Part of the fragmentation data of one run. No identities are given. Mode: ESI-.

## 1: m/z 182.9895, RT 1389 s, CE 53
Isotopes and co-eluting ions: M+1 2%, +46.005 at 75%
- 68.9959 (100)
- 112.9871 (23)

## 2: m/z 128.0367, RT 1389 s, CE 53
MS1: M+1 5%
- 97.5407 (7)
- 128.0367 (100)

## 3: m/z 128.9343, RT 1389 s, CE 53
- 61.7768 (22)
- 68.0910 (27)
- 78.5051 (24)
- 80.5885 (22)
- 81.5930 (24)
- 84.9437 (100)
- 87.6654 (25)
- 88.8574 (26)
- 124.3314 (26)

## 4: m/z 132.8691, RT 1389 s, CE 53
- 68.9959 (61)
- 80.0953 (12)
- 86.0432 (14)
- 132.8692 (100)

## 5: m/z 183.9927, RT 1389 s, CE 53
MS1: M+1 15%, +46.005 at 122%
- 57.9755 (16)
- 63.8962 (11)
- 68.9959 (100)
- 69.9993 (46)
- 78.0583 (10)
- 80.9328 (11)
- 93.1288 (10)
- 113.9906 (24)
- 179.8022 (10)

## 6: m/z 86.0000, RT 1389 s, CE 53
- 51.3613 (30)
- 52.2761 (32)
- 52.3129 (42)
- 86.0002 (100)

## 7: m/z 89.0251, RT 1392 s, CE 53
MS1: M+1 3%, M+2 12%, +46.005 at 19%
- 71.0141 (3)
- 83.9033 (2)
- 87.0095 (3)
- 89.0251 (100)

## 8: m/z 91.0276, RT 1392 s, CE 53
- 51.1900 (70)
- 58.8771 (82)
- 62.1135 (71)
- 63.5056 (68)
- 71.6089 (87)
- 73.5796 (100)

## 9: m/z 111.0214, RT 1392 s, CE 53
- 69.7988 (28)
- 91.9920 (78)
- 111.0218 (100)

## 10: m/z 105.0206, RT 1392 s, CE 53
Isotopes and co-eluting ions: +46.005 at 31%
- 59.0139 (100)
- 78.0210 (9)
- 91.9882 (11)
- 91.9929 (19)

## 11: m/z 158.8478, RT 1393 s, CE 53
- 56.0381 (32)
- 91.9913 (41)
- 127.1070 (41)
- 158.8484 (100)

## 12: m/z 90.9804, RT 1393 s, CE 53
- 61.4023 (95)
- 76.9115 (100)

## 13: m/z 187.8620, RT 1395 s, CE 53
- 61.9884 (100)
- 141.8694 (69)
- 159.8799 (47)
- 187.8620 (7)

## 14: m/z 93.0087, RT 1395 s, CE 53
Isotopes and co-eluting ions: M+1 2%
- 56.1744 (75)
- 65.0146 (100)
- 72.2505 (80)
- 74.7949 (78)

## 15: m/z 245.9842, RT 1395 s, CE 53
- 61.9883 (100)
- 91.9922 (4)

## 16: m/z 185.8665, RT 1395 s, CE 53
- 57.9756 (19)
- 61.9883 (100)
- 79.8745 (10)
- 82.1120 (11)
- 98.9868 (12)
- 139.8739 (65)
- 157.8848 (44)

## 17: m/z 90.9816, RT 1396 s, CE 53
- 53.3293 (87)
- 53.6784 (95)
- 65.6280 (100)

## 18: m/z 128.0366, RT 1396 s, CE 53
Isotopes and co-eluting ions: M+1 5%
- 56.9803 (20)
- 58.9230 (18)
- 70.9467 (19)
- 84.9437 (100)

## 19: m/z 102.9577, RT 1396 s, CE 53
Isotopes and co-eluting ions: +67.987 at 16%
- 56.6160 (42)
- 57.6354 (42)
- 69.1215 (44)
- 79.9152 (48)
- 83.1898 (46)
- 91.9912 (100)

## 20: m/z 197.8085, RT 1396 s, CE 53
- 61.9883 (100)
- 66.9420 (8)
- 91.9925 (14)
- 162.8399 (11)
- 195.0394 (11)

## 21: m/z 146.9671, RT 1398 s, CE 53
- 61.9883 (100)

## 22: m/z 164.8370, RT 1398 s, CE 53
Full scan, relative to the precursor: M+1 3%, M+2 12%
- 51.5583 (11)
- 52.7791 (9)
- 54.3049 (9)
- 62.7504 (9)
- 67.8417 (11)
- 78.9597 (12)
- 86.5956 (13)
- 88.6200 (12)
- 113.5690 (12)
- 116.8917 (12)
- 164.8375 (100)

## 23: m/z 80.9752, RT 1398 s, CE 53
- 51.0280 (78)
- 55.6341 (78)
- 55.9674 (81)
- 62.8519 (71)
- 71.4985 (100)
- 76.1514 (79)

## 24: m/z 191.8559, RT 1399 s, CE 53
- 61.9883 (100)
- 83.9138 (5)
- 91.9929 (10)
- 145.8635 (49)
- 157.0596 (5)
- 162.8699 (5)
- 163.8740 (37)

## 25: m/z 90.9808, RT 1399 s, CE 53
- 81.8679 (100)
- 81.9308 (83)
- 85.5291 (75)

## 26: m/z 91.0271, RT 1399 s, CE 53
- 70.2689 (82)
- 76.1634 (100)

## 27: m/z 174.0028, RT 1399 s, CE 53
- 51.7460 (7)
- 58.2982 (8)
- 61.9883 (100)
- 62.8917 (7)
- 123.1806 (8)
- 128.0372 (9)

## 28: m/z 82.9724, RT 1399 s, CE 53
- 53.4971 (100)

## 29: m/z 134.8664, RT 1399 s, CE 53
- 65.0146 (55)
- 89.0251 (44)
- 92.0261 (99)
- 134.8666 (100)

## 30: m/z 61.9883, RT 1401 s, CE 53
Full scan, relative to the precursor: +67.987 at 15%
- 61.9884 (100)

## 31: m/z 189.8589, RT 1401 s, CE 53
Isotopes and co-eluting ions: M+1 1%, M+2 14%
- 61.9884 (100)
- 143.8665 (63)
- 161.8771 (40)
- 189.8593 (4)

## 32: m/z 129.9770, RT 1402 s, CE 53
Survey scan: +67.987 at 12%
- 61.9884 (100)
- 88.0413 (4)
- 89.2773 (3)

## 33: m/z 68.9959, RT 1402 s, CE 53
- 52.3143 (89)
- 54.6333 (90)
- 65.6265 (100)

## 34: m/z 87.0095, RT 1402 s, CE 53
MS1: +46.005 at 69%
- 54.4783 (80)
- 61.4215 (86)
- 80.6286 (100)

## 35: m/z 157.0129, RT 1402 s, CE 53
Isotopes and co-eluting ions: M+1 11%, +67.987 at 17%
- 56.2279 (30)
- 60.6885 (35)
- 83.8843 (36)
- 86.7021 (42)
- 89.0249 (100)
- 96.0873 (36)
- 148.7879 (39)

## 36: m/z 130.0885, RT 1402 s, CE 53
- 61.9883 (100)
- 91.9882 (4)
- 91.9937 (7)
- 104.0674 (3)

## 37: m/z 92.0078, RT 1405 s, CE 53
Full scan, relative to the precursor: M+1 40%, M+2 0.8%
- 92.1683 (100)

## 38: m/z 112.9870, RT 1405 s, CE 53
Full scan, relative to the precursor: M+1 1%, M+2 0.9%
- 68.9958 (100)

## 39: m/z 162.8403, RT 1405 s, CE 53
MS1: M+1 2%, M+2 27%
- 59.9991 (2)
- 60.0352 (3)
- 61.9884 (10)
- 162.8404 (100)

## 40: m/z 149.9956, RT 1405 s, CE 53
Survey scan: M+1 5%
- 56.8808 (94)
- 58.9446 (100)

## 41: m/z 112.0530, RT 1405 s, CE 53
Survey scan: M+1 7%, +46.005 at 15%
- 56.3126 (7)
- 60.0803 (7)
- 67.1022 (6)
- 69.5278 (6)
- 82.2110 (7)
- 91.9915 (17)
- 112.0532 (100)

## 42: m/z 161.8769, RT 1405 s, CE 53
- 52.9211 (23)
- 64.9279 (20)
- 91.9919 (54)
- 105.0823 (21)
- 138.1846 (23)
- 143.8663 (100)
- 161.8772 (93)

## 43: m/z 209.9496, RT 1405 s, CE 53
- 50.9061 (11)
- 61.9884 (100)
- 91.9930 (24)
- 168.0023 (13)

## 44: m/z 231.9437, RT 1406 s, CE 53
- 61.9883 (100)
- 78.1022 (9)
- 91.9929 (8)
- 99.9266 (8)
- 186.8763 (8)

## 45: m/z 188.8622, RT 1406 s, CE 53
- 61.9883 (100)
- 91.9941 (19)
- 124.8932 (21)
- 142.8696 (32)
- 160.8815 (22)

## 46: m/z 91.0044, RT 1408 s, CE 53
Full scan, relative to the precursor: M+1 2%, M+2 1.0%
- 57.5480 (80)
- 60.2524 (87)
- 62.5396 (100)
- 66.5108 (87)
- 72.4499 (97)
- 73.4008 (87)

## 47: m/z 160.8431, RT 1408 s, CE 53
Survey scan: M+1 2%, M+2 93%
- 91.9933 (4)
- 138.9693 (4)
- 144.9587 (3)
- 160.8434 (100)

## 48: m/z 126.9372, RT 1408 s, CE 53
- 52.0611 (12)
- 52.5749 (11)
- 53.7526 (12)
- 63.2423 (13)
- 69.7153 (13)
- 82.9464 (100)
- 86.6988 (17)
- 89.4843 (14)
- 91.9909 (17)

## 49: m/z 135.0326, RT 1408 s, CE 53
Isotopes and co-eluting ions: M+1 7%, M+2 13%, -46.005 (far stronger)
- 65.0144 (39)
- 66.0099 (18)
- 67.0284 (7)
- 68.8926 (7)
- 85.0479 (7)
- 89.0253 (22)
- 92.0263 (100)
- 119.9784 (9)
- 135.0326 (54)

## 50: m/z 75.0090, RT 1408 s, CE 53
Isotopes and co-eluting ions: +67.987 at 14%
- 68.8324 (11)
- 75.0090 (100)

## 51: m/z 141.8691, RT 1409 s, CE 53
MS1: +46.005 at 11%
- 53.5674 (30)
- 61.3429 (32)
- 80.4282 (35)
- 84.9110 (43)
- 91.9909 (100)

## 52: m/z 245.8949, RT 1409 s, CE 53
- 61.9884 (100)
- 91.9895 (3)
- 210.0196 (3)

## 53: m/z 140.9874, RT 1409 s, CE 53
- 71.1000 (67)
- 91.9922 (100)
- 111.8927 (68)
- 121.0296 (72)

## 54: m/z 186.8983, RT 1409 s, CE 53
- 61.9884 (100)
- 70.9795 (7)
- 71.0185 (7)
- 91.9917 (14)
- 122.8958 (40)
- 136.9649 (9)
- 179.1474 (7)
- 186.8979 (14)

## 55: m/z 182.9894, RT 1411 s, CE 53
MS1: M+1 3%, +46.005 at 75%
- 68.9958 (100)
- 112.9871 (25)

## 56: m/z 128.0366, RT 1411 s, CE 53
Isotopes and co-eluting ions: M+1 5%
- 52.0656 (7)
- 91.9889 (13)
- 91.9938 (10)
- 128.0368 (100)

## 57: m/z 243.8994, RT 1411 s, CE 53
- 61.4858 (4)
- 61.9883 (100)
- 83.6800 (3)
- 89.9265 (6)
- 109.7148 (4)
- 148.2552 (4)
- 172.0312 (4)
- 232.3507 (4)

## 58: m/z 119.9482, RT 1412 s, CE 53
- 61.9884 (100)
- 62.3126 (5)
- 79.1578 (5)
- 84.0940 (4)
- 91.9913 (7)
- 100.8259 (5)

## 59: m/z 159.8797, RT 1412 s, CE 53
- 61.9884 (78)
- 91.9922 (18)
- 94.9829 (14)
- 106.9201 (14)
- 116.9864 (15)
- 125.1385 (14)
- 141.8694 (100)
- 159.8799 (72)

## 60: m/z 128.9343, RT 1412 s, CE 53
- 67.5742 (20)
- 84.9438 (100)
- 91.9930 (22)
- 101.9374 (22)
- 113.4058 (20)
- 119.5087 (21)

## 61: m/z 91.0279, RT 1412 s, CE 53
- 53.7239 (81)
- 58.4866 (85)
- 63.2774 (100)

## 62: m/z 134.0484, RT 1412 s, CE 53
- 55.0014 (14)
- 93.0126 (18)
- 107.0372 (36)
- 112.0669 (19)
- 134.0486 (100)

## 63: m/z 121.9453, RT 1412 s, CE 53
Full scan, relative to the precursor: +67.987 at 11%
- 54.9105 (10)
- 54.9136 (9)
- 61.9884 (100)
- 94.0308 (18)

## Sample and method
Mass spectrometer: Thermo Q Exactive Orbitrap
Run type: pooled QC
Sample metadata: chromatography: HILIC; Merck SeQuant ZIC-HILIC (150 x 2.1 mm, 5 µm); material: Duodenum
Title: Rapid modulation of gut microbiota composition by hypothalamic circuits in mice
